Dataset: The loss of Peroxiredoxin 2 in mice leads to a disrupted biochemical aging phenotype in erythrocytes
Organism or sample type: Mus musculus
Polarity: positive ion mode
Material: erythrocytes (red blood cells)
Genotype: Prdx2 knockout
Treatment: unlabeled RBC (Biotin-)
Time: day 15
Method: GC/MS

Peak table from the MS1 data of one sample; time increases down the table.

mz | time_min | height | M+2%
190.3 | 15.40 | 1.0e5 | -
327.9 | 15.40 | 7.7e4 | -
267.5 | 15.40 | 7.7e4 | -
268.2 | 15.40 | 7.5e4 | -
119.0 | 15.41 | 8.2e4 | -
401.2 | 15.42 | 9.4e4 | -
266.1 | 15.42 | 7.4e4 | -
266.7 | 15.42 | 9.0e4 | -
59.1 | 15.43 | 1.1e5 | -
210.0 | 15.43 | 6.9e4 | -
279.4 | 15.43 | 6.6e4 | -
295.2 | 15.44 | 7.4e4 | -
222.5 | 15.44 | 7.0e4 | -
146.7 | 15.45 | 2.0e5 | -
328.1 | 15.45 | 7.0e4 | -
357.1 | 15.45 | 6.3e4 | -
146.0 | 15.45 | 8.8e4 | -
269.2 | 15.46 | 7.6e4 | -
120.2 | 15.46 | 6.9e4 | -
145.1 | 15.47 | 7.1e4 | -
195.1 | 15.47 | 7.0e4 | -
91.2 | 15.47 | 6.7e4 | -
190.5 | 15.47 | 1.4e5 | -
59.2 | 15.47 | 8.2e4 | -
203.7 | 15.48 | 6.3e4 | -
177.0 | 15.49 | 1.1e5 | -
431.2 | 15.49 | 7.0e4 | -
280.5 | 15.49 | 1.9e5 | -
117.3 | 15.49 | 7.1e4 | -
430.1 | 15.50 | 1.4e5 | -
279.3 | 15.50 | 1.1e5 | -
135.1 | 15.50 | 1.1e5 | -
264.7 | 15.50 | 7.8e4 | -
249.1 | 15.51 | 1.0e5 | -
96.9 | 15.51 | 9.1e4 | -
238.9 | 15.51 | 8.7e4 | -
119.0 | 15.51 | 8.7e4 | -
203.2 | 15.51 | 7.9e4 | -
133.1 | 15.52 | 2.4e5 | -
193.3 | 15.52 | 2.3e5 | -
